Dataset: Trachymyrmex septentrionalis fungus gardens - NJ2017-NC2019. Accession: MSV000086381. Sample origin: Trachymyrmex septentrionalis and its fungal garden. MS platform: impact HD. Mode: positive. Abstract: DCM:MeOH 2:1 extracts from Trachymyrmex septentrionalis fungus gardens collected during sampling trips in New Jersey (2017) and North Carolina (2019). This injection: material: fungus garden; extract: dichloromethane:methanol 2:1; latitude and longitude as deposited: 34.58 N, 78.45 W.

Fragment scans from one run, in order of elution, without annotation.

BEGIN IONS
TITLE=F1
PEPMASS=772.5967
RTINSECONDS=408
300.277 100
275.223 63
292.250 50
574.518 48
592.531 47
274.239 31
257.210 21
575.522 21
301.280 20
593.533 19
280.250 19
282.264 17
293.253 17
138.064 16
247.225 16
420.342 14
556.507 14
184.051 14
290.234 14
310.262 14
155.119 11
245.210 10
276.227 9
364.312 8
119.055 8
438.352 8
145.073 8
131.057 7
END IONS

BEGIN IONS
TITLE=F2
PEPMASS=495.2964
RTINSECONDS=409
495.296 100
268.284 9
240.251 8
296.318 6
478.529 4
493.352 3
131.058 2
119.055 2
109.070 2
297.322 2
455.346 2
396.373 2
191.157 2
123.048 2
95.053 2
189.143 2
237.090 1
339.313 1
451.288 1
492.359 1
159.094 1
173.111 1
397.374 1
END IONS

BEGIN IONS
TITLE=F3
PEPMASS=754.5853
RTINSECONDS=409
274.238 100
275.223 88
257.209 58
574.517 51
556.508 46
245.209 45
292.249 32
300.276 27
145.074 27
575.520 24
276.223 23
159.091 20
557.512 18
736.577 15
258.212 14
193.174 14
95.051 13
246.214 12
380.308 11
81.033 11
558.520 11
231.194 10
544.507 10
342.291 10
105.037 10
131.057 9
191.157 9
364.315 9
END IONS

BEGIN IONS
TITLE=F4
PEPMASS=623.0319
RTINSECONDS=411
623.032 100
540.003 91
477.985 34
558.015 29
475.991 19
393.963 18
455.983 18
413.971 14
415.966 13
331.942 12
541.006 10
351.949 7
457.978 6
289.929 6
353.946 4
478.984 4
END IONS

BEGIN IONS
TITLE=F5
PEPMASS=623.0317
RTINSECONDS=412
623.031 100
540.004 86
477.985 34
558.015 25
393.962 22
475.989 18
455.983 16
415.966 12
413.971 12
331.943 10
541.007 8
351.950 8
457.977 6
289.930 6
269.922 4
353.945 4
END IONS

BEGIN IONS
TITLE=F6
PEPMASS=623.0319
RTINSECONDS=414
623.031 100
540.003 86
477.985 35
558.014 24
393.962 20
475.988 18
455.982 15
331.943 11
413.969 11
415.965 10
541.006 10
351.950 7
457.978 6
289.930 5
353.946 4
125.962 4
269.922 4
291.925 4
END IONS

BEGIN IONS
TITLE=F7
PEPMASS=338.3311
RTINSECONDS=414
284.281 100
338.333 19
256.247 19
83.049 15
135.087 13
109.068 11
97.067 11
100.042 11
107.054 8
114.060 8
285.286 6
257.250 6
95.052 6
97.032 6
149.105 6
128.078 5
111.049 5
81.035 5
321.310 5
116.076 5
121.069 5
88.039 5
93.037 5
139.082 4
163.122 4
156.112 4
279.146 4
111.086 4
END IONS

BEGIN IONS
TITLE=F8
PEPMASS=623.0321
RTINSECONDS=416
623.032 100
540.004 77
477.985 30
558.015 25
475.990 18
455.983 15
393.964 14
413.971 10
415.965 10
331.942 9
541.007 8
351.950 7
457.978 6
289.931 5
478.981 4
290.915 4
287.935 4
END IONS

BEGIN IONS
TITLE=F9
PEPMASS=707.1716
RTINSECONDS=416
707.171 100
357.059 20
355.059 13
356.061 11
361.020 11
223.045 8
284.996 6
431.078 6
299.050 5
358.057 5
372.091 5
301.046 5
300.051 4
360.022 4
359.018 4
373.086 4
225.044 4
149.019 3
281.034 3
343.008 2
286.994 2
429.083 2
704.544 2
362.018 2
705.500 2
430.086 2
266.984 2
286.003 2
END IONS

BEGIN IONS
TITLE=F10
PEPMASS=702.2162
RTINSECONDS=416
355.060 100
223.045 46
299.048 42
359.018 38
356.062 33
284.998 29
225.025 21
371.093 21
429.082 19
300.050 17
357.060 16
360.021 14
341.005 13
361.020 11
285.997 11
297.070 10
167.030 9
372.094 8
73.009 8
149.019 8
224.046 8
281.039 8
266.985 7
184.052 7
301.049 7
430.085 6
373.078 5
342.011 5
END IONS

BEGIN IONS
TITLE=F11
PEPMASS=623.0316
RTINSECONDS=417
623.032 100
540.004 81
477.985 31
558.014 30
393.963 18
475.989 17
455.982 14
415.966 11
413.970 11
541.006 10
331.943 8
351.950 6
289.930 5
457.980 5
329.950 4
125.962 4
END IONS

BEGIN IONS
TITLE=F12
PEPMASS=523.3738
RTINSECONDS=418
505.362 100
268.285 50
523.373 40
296.320 38
506.365 38
506.564 11
297.325 10
507.372 9
272.279 6
269.289 5
300.317 4
507.569 4
282.304 3
301.320 3
95.052 3
445.334 2
133.072 2
135.087 2
END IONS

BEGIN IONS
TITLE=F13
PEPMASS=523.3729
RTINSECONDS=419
505.363 100
506.364 35
523.374 33
268.287 26
296.319 20
507.373 7
506.560 6
297.322 4
272.277 3
269.286 3
300.311 3
507.562 3
445.339 3
521.357 2
219.192 2
END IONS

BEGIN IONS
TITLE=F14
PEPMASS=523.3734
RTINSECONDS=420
505.362 100
523.374 39
506.365 33
268.285 20
296.318 11
507.369 7
506.561 6
269.289 3
237.203 3
149.105 2
297.324 2
272.278 2
445.337 2
END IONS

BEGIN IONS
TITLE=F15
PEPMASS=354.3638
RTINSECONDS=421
354.363 100
284.281 44
285.284 9
102.056 2
88.039 1
186.165 1
88.077 1
97.068 1
286.286 1
END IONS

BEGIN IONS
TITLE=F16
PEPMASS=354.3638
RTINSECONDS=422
354.364 100
284.281 41
285.284 6
102.058 2
88.041 2
312.311 2
158.129 2
256.249 1
144.113 1
END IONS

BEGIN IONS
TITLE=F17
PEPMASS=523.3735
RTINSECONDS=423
505.361 100
506.366 41
523.373 41
268.284 26
296.318 21
507.371 6
269.289 5
297.325 5
506.560 5
237.202 4
219.191 3
445.343 2
521.371 2
END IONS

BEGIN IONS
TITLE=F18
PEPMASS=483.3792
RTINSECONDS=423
483.379 100
287.223 14
135.089 10
277.165 9
189.141 8
233.172 8
177.141 7
149.071 7
123.087 7
95.052 6
121.071 6
215.160 5
191.158 5
149.106 5
423.355 5
175.123 5
161.108 4
133.073 4
137.105 3
109.070 3
147.090 3
187.126 3
285.208 3
173.109 3
405.346 3
217.140 3
107.054 3
480.550 2
END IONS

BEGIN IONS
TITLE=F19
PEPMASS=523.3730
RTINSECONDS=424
505.361 100
523.373 35
506.366 34
296.318 32
268.285 28
506.562 9
297.322 7
507.364 4
445.345 4
237.207 3
269.287 3
95.054 3
300.311 2
272.280 2
507.570 2
END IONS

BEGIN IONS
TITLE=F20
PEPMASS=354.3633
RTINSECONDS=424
354.363 100
284.281 42
285.284 6
102.058 3
88.040 2
158.127 1
172.146 1
END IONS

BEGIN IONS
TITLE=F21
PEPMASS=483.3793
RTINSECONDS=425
483.379 100
287.224 14
135.089 9
189.143 9
149.070 8
233.172 8
277.166 7
177.141 6
423.355 6
137.104 5
191.158 5
109.070 4
175.125 4
121.071 4
95.051 4
123.087 4
149.106 4
215.159 4
161.107 4
107.053 3
288.226 3
163.124 3
133.073 3
147.090 3
119.055 2
173.109 2
159.092 2
163.087 2
END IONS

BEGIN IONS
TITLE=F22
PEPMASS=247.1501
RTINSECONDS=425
124.057 100
148.061 21
125.061 11
165.089 10
149.065 4
83.024 4
189.094 3
107.031 3
END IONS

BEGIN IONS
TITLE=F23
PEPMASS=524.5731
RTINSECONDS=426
524.573 100
296.318 35
522.595 33
268.284 30
506.561 11
297.321 9
269.289 8
507.571 5
505.366 4
272.280 4
300.317 2
298.333 2
270.296 2
135.092 2
301.316 2
521.435 2
506.358 2
123.092 1
521.352 1
508.418 1
140.042 1
522.417 1
176.067 1
207.117 1
279.145 1
522.365 1
254.265 1
END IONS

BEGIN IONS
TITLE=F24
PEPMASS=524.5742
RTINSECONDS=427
524.575 100
522.594 35
296.318 33
268.285 28
506.564 11
297.321 7
269.292 7
272.279 5
507.565 5
158.058 3
283.249 2
522.398 2
95.053 2
300.319 2
119.053 2
254.268 2
176.067 2
123.012 2
508.428 2
165.101 2
111.085 1
368.378 1
241.254 1
265.088 1
191.162 1
270.300 1
140.043 1
521.337 1
END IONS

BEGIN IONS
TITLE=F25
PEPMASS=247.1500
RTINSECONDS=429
124.057 100
148.060 25
165.089 10
107.028 10
125.057 4
83.023 4
END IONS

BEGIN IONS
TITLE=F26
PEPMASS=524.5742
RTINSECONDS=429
524.573 100
268.285 42
522.594 34
296.319 31
506.561 9
269.290 7
272.281 6
297.322 6
300.317 2
254.271 2
507.568 2
270.296 2
282.301 2
109.067 2
81.033 2
521.406 1
522.372 1
158.055 1
95.051 1
123.082 1
149.107 1
301.325 1
505.352 1
205.099 1
193.059 1
380.416 1
END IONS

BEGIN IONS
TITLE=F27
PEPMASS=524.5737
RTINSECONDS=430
524.574 100
268.285 36
522.596 34
296.318 33
506.560 8
269.289 5
297.321 5
300.315 4
272.280 4
507.566 3
158.055 2
176.068 2
270.300 1
301.317 1
121.072 1
283.248 1
298.333 1
97.068 1
254.271 1
251.180 1
417.362 1
490.422 1
140.044 1
270.233 1
282.297 1
85.063 1
142.058 1
END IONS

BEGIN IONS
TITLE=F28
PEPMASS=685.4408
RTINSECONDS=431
685.441 100
683.494 5
683.576 4
189.139 3
682.466 3
682.427 3
99.012 3
201.147 3
END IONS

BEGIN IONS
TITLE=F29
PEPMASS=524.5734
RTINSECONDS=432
524.574 100
522.597 36
296.317 35
268.284 30
506.567 10
297.320 8
269.288 5
300.310 5
272.279 4
507.568 2
283.249 2
273.285 2
282.303 2
522.436 2
254.268 2
350.327 2
522.495 1
97.032 1
298.324 1
270.297 1
224.180 1
301.315 1
233.097 1
415.240 1
END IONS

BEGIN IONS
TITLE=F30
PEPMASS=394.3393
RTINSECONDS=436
394.339 100
134.068 13
322.243 3
323.247 2
109.069 1
123.088 1
135.072 1
95.050 1
157.077 1
392.334 1
161.107 1
133.073 1
81.033 1
355.246 1
105.036 1
83.050 1
325.252 1
121.069 1
END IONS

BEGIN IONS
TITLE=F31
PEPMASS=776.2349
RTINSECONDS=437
355.061 100
299.049 52
356.061 40
359.018 38
223.045 35
371.092 35
357.058 21
284.996 21
429.081 21
281.038 15
300.050 15
360.018 12
225.025 11
430.084 10
149.019 9
297.069 9
372.094 9
361.017 9
224.045 9
341.006 8
167.033 8
445.115 7
431.079 6
415.033 6
446.113 6
373.078 6
358.056 5
301.047 5
END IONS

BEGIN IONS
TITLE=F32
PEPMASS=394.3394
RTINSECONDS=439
394.338 100
134.069 12
322.243 3
135.087 2
109.069 2
95.052 2
323.248 2
107.055 2
69.031 2
93.036 2
147.089 2
176.944 2
246.199 2
121.071 1
119.054 1
157.079 1
133.072 1
159.093 1
268.168 1
END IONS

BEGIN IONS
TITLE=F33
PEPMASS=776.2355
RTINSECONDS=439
355.061 100
359.019 54
299.050 48
223.045 43
356.061 39
371.092 35
284.996 27
429.083 25
300.051 22
281.038 20
372.093 20
357.062 18
297.067 14
225.023 13
341.009 13
224.045 13
430.079 12
149.018 12
361.018 11
773.579 11
360.023 10
774.584 10
286.998 10
445.110 10
167.031 9
342.018 7
373.098 7
225.051 7
END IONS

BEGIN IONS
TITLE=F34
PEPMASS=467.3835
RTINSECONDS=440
189.142 100
161.106 78
121.071 77
109.070 73
135.089 72
123.088 64
203.159 61
95.052 61
147.091 60
149.106 58
133.073 57
107.054 46
217.176 42
191.157 39
137.105 38
311.260 36
119.055 36
177.140 35
175.125 34
187.125 34
407.359 33
159.090 32
205.174 31
269.212 30
163.125 25
271.227 24
245.212 24
215.159 23
END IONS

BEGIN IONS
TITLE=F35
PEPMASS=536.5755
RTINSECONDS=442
536.574 100
505.362 34
284.280 12
506.367 9
256.247 7
282.265 4
311.285 3
308.210 3
533.460 3
534.395 2
534.453 2
355.066 2
533.368 2
351.169 2
533.413 2
284.992 2
118.056 1
534.582 1
283.252 1
520.505 1
251.109 1
478.488 1
123.048 1
507.366 1
225.025 1
282.310 1
END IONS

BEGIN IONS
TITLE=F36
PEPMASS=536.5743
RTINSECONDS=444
536.575 100
505.363 66
506.365 17
284.279 10
256.247 6
507.365 5
283.249 5
533.465 5
282.263 5
311.286 4
533.377 3
533.419 3
445.336 3
534.597 2
264.254 2
534.450 2
308.208 2
281.280 2
520.574 2
284.994 2
105.039 2
534.384 2
282.307 1
477.362 1
END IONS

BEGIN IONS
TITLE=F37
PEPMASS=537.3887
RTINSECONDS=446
505.364 100
506.367 32
537.391 22
284.282 18
311.283 10
256.245 10
507.371 8
285.283 3
523.373 3
282.300 3
282.267 3
355.058 3
283.246 3
534.385 3
308.210 3
535.469 2
262.237 2
284.991 2
137.104 2
535.267 2
312.283 2
534.456 2
END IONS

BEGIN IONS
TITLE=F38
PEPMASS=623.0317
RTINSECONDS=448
623.032 100
540.004 89
477.985 37
558.015 30
393.963 21
455.982 19
475.989 18
415.966 13
413.971 13
331.944 11
541.006 10
351.950 9
289.930 9
457.979 7
329.947 5
621.448 4
395.958 4
559.018 4
290.914 4
269.922 4
353.945 4
END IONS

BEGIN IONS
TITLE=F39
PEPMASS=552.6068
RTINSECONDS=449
552.607 100
296.319 52
550.626 29
297.320 15
534.596 9
300.313 8
262.238 5
535.588 3
109.069 2
268.282 2
282.296 2
283.250 2
95.050 2
280.251 2
124.058 2
550.549 2
532.589 2
550.451 2
135.090 2
263.242 1
351.166 1
549.362 1
550.498 1
111.090 1
END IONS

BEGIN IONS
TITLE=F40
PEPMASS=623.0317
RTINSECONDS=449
623.032 100
540.004 89
477.985 33
558.015 30
393.963 19
475.990 17
455.983 15
415.965 11
413.968 11
541.006 10
331.943 9
351.949 7
289.930 6
457.979 5
329.948 4
353.948 4
125.963 4
290.914 4
333.938 4
END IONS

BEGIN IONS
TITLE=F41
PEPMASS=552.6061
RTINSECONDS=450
552.606 100
296.318 66
550.625 46
297.323 15
300.314 10
534.599 10
535.599 6
282.301 4
550.444 4
550.492 4
283.249 3
262.236 3
355.062 3
195.082 3
550.539 3
298.330 3
284.991 2
225.021 2
301.160 2
549.594 2
296.252 2
299.047 2
137.070 2
193.066 2
93.036 2
550.394 2
223.042 2
109.069 2
END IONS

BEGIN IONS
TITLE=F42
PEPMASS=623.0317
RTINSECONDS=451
623.032 100
540.005 95
477.986 38
558.015 34
393.963 23
475.990 21
455.982 20
413.970 15
415.967 13
541.008 11
331.942 10
457.977 8
351.951 7
289.931 6
373.957 5
353.944 5
290.913 4
269.920 4
333.939 4
559.016 4
END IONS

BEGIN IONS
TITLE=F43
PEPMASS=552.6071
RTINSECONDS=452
552.607 100
296.318 48
550.627 35
297.321 16
534.590 8
300.311 7
262.236 5
283.253 5
535.603 4
280.249 4
298.326 3
223.047 3
536.470 3
299.046 2
301.318 2
549.436 2
195.078 2
286.296 2
310.224 2
268.285 2
381.304 2
550.467 2
550.527 2
324.355 2
355.067 2
161.106 2
294.298 2
191.157 2
END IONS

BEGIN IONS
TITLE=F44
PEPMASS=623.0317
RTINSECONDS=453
623.032 100
540.003 89
477.985 35
558.015 30
475.989 23
393.962 20
455.982 19
413.971 15
415.965 13
331.941 11
541.005 10
351.951 8
289.930 7
457.980 6
287.934 6
290.914 5
269.922 5
373.956 5
353.946 4
291.926 4
395.958 4
END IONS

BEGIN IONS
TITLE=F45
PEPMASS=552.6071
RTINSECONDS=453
552.606 100
296.317 46
550.627 38
297.324 8
300.315 6
534.599 5
262.240 4
535.600 4
283.249 4
282.300 3
268.284 3
163.123 3
311.281 2
95.051 2
298.331 2
549.409 2
549.444 2
294.305 2
286.301 2
532.576 2
310.233 2
107.052 2
197.058 2
550.473 2
109.070 1
310.339 1
351.217 1
END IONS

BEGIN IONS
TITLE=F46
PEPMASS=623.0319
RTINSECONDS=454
623.032 100
540.004 97
477.985 38
558.014 27
475.990 23
393.963 22
455.982 18
413.971 15
541.007 12
415.967 12
331.943 12
351.950 8
289.930 6
457.978 6
373.957 5
353.944 5
287.933 5
559.019 4
269.922 4
125.962 4
352.936 4
END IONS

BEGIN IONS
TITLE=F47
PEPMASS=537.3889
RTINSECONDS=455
505.361 100
537.389 42
506.365 39
284.282 16
256.246 11
311.282 10
282.268 7
507.371 6
283.250 4
285.283 4
264.253 3
534.377 3
282.301 3
535.395 3
109.069 3
299.053 3
535.281 3
505.306 3
312.279 2
534.442 2
535.318 2
396.344 2
281.278 2
223.042 2
477.376 2
END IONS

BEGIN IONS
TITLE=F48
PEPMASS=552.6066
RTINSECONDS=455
552.606 100
296.317 49
550.627 25
297.322 12
534.595 7
300.314 6
282.305 3
550.507 3
163.122 3
535.601 2
298.336 2
550.468 2
311.285 2
158.053 2
550.374 2
549.484 2
277.204 2
167.084 1
338.329 1
177.067 1
81.032 1
211.069 1
286.298 1
END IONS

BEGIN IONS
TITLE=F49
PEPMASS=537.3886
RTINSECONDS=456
505.361 100
537.389 32
506.363 29
284.281 12
256.247 12
507.364 6
311.282 6
282.268 4
283.253 4
264.248 3
282.301 3
535.281 3
534.586 3
445.341 3
285.284 3
534.470 2
535.523 2
299.048 2
535.588 2
END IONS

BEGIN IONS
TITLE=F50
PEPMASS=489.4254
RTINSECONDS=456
489.423 100
487.408 65
487.344 10
97.032 6
464.439 6
474.434 5
486.395 5
447.358 4
487.491 3
END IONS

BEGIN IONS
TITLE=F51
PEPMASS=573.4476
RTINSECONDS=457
573.448 100
317.195 41
571.462 19
319.212 12
318.202 10
411.355 9
505.362 6
556.433 6
235.120 5
571.320 5
195.077 5
412.362 5
156.038 4
END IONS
